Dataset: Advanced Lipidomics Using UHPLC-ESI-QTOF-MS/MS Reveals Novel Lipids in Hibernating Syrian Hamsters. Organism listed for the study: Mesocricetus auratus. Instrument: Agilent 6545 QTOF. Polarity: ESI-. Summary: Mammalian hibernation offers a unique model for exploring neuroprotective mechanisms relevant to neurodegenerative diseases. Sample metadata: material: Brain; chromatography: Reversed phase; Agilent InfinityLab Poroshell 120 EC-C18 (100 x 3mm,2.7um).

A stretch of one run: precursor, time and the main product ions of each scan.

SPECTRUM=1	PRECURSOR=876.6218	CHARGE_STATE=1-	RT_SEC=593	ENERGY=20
# ProductMz;Relative
876.6226;100
799.7007;19
696.1909;12
354.6897;16
310.2786;12
144.9611;8
143.9913;27
122.9670;11
116.9727;14
59.0145;10
//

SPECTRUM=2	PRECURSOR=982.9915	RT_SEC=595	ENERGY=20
# ProductMz;Relative
982.9840;18
808.9901;43
807.9846;17
545.5971;13
385.8439;10
252.7879;9
252.0535;9
223.0194;18
100.9649;10
61.9885;100
//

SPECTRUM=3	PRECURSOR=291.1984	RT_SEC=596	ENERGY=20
# ProductMz;Relative
291.1995;100
258.0582;9
247.1868;7
209.1759;3
188.9198;7
172.8739;11
137.8181;5
134.8229;11
79.9567;13
61.9883;17
//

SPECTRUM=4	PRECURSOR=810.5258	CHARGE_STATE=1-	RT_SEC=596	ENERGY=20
# ProductMz;Relative
810.5257;100
723.4939;13
664.2456;10
481.2361;8
413.2700;8
209.9363;7
197.1950;7
192.0949;16
157.0034;13
85.0057;10
//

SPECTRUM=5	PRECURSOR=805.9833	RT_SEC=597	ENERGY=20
# ProductMz;Relative
805.9824;100
732.5502;39
724.5250;7
664.2722;7
660.5599;14
511.0591;7
431.9495;7
368.9876;7
281.2432;14
255.2299;21
//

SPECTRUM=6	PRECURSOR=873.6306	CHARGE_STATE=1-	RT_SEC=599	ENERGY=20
# ProductMz;Relative
873.6226;28
799.5905;12
717.5875;21
653.5066;15
402.6576;17
168.9714;31
141.0163;100
116.9728;16
62.0138;15
59.0142;13
//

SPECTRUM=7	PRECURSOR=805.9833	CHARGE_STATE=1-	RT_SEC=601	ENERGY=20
# ProductMz;Relative
805.9843;100
742.3936;5
732.5521;32
724.5231;6
618.0588;4
598.2975;7
430.2040;4
303.2312;5
255.2311;8
123.9537;11
//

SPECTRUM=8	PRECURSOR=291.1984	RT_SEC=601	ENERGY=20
# ProductMz;Relative
291.1966;100
282.8539;17
251.0275;14
250.2197;10
190.1003;40
80.9645;10
79.9543;41
63.8840;9
47.9311;12
43.0000;18
//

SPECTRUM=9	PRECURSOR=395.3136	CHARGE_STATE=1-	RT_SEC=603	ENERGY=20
# ProductMz;Relative
392.2130;14
352.2693;9
337.1733;10
188.9581;15
186.8621;11
147.0016;15
128.0275;13
122.1399;10
65.0014;100
59.0133;32
//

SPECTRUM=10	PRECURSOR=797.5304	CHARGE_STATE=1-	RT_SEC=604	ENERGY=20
# ProductMz;Relative
797.5296;39
716.5292;17
715.5264;100
573.9775;20
567.1284;12
522.6298;21
360.7042;7
343.2724;12
281.2500;37
260.8344;10
//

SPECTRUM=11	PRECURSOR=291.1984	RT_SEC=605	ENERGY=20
# ProductMz;Relative
291.2010;100
241.0118;4
209.0755;7
170.0255;4
160.0976;12
154.1902;9
151.1087;10
147.0480;12
143.0471;6
79.9572;43
//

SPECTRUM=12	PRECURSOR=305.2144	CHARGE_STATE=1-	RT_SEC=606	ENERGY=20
# ProductMz;Relative
305.2154;68
282.1064;10
264.8331;12
228.8152;9
165.1622;8
141.0155;28
136.0688;7
79.9568;38
65.9384;10
59.0134;100
//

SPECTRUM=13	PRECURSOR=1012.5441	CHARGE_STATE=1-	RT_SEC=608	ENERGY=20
# ProductMz;Relative
1012.5441;31
848.5388;100
767.5422;23
766.5321;53
617.7320;23
533.1746;18
454.8962;17
314.1840;21
256.7147;19
213.7847;14
//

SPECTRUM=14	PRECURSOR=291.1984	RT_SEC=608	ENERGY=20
# ProductMz;Relative
291.1982;100
275.8390;10
267.8287;5
260.7166;2
228.1366;6
204.1207;3
121.0288;3
120.8377;3
83.0090;13
79.9572;50
//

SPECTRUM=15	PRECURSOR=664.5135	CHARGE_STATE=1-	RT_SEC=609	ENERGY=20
# ProductMz;Relative
507.8088;8
501.2533;11
500.2803;11
365.8014;9
338.3492;8
262.0734;9
196.0409;12
176.0731;7
112.9854;100
68.9947;25
//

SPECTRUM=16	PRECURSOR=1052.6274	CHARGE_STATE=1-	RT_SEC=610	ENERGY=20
# ProductMz;Relative
1037.4749;8
1023.0863;9
992.6002;16
889.6232;27
888.6217;100
849.5479;7
637.2104;8
385.2296;9
285.2499;7
130.9418;9
//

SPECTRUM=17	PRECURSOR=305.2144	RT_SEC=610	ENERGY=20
# ProductMz;Relative
305.2168;100
223.0177;9
187.0759;9
168.9445;5
147.8585;7
141.0179;34
130.9020;9
79.9569;59
60.9752;8
59.0133;93
//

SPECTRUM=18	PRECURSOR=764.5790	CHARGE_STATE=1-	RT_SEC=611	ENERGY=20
# ProductMz;Relative
764.5773;100
662.1495;7
518.8721;9
513.3369;8
510.8599;15
500.1873;7
366.1962;9
308.1617;10
266.0119;7
119.9264;10
//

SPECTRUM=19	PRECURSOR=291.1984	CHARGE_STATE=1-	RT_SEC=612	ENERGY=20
# ProductMz;Relative
291.2000;100
265.8082;4
245.2667;5
230.8858;5
190.1831;5
152.0246;5
113.0203;14
86.8741;7
79.9573;28
64.9705;7
//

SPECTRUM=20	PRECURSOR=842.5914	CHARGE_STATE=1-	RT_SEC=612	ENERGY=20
# ProductMz;Relative
842.5840;6
658.8834;7
518.6100;5
440.7913;10
210.7821;5
118.9239;5
113.9865;11
112.9849;100
68.9943;7
64.9992;4
//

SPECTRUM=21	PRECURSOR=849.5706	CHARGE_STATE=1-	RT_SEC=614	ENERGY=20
# ProductMz;Relative
849.5761;100
768.5363;7
767.5406;36
749.3499;4
680.6102;4
304.2357;15
303.2314;4
284.2651;4
248.9737;4
118.9256;5
//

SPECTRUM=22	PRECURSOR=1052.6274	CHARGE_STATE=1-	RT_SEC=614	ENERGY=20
# ProductMz;Relative
992.6089;51
970.5443;19
934.5806;17
888.6237;100
749.4542;16
655.9434;12
586.6168;8
546.1437;16
456.8174;10
414.2741;8
//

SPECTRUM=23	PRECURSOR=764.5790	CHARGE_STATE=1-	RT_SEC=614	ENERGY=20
# ProductMz;Relative
764.5810;100
728.5974;19
656.3526;10
600.9950;9
456.6689;7
421.2571;11
340.0161;11
302.3423;5
85.0090;7
79.0613;4
//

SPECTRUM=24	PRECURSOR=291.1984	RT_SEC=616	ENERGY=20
# ProductMz;Relative
291.1978;100
259.1758;12
154.9729;9
146.9935;7
126.0539;10
123.0819;7
112.0422;18
79.9565;21
61.9891;10
57.0332;7
//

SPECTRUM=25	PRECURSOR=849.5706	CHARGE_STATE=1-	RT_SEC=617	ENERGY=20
# ProductMz;Relative
849.5756;100
843.0486;4
829.5322;5
767.7090;3
767.5404;12
500.2777;5
347.7294;4
284.2648;6
152.1437;6
118.9240;5
//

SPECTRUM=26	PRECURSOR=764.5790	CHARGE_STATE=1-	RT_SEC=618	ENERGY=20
# ProductMz;Relative
764.5776;100
705.2519;8
682.8970;11
600.9009;7
538.8002;9
509.8631;11
352.8280;9
254.1323;13
149.9742;9
118.9233;11
//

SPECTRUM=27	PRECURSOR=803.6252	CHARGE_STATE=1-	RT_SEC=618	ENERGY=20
# ProductMz;Relative
730.5949;9
729.5915;100
702.8461;7
598.8938;10
593.4874;7
504.1444;7
400.9514;8
376.1850;4
363.3954;8
190.2260;6
//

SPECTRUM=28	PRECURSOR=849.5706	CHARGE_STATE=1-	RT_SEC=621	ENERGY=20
# ProductMz;Relative
849.5765;100
828.7917;11
767.5322;8
608.9438;8
498.1272;9
384.0484;11
372.1857;9
370.2174;11
207.9470;9
118.9207;10
//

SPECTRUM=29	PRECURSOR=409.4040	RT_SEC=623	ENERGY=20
# ProductMz;Relative
409.4044;100
395.1072;6
391.1454;9
325.1811;7
315.2507;11
202.9164;7
176.1794;6
151.0359;7
93.0168;14
59.0158;4
//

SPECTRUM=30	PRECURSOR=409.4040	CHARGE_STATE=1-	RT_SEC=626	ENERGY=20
# ProductMz;Relative
409.4030;100
392.8790;4
327.1830;6
327.1578;4
313.2603;4
290.3013;4
290.1336;7
249.9395;5
162.9684;3
61.9860;3
//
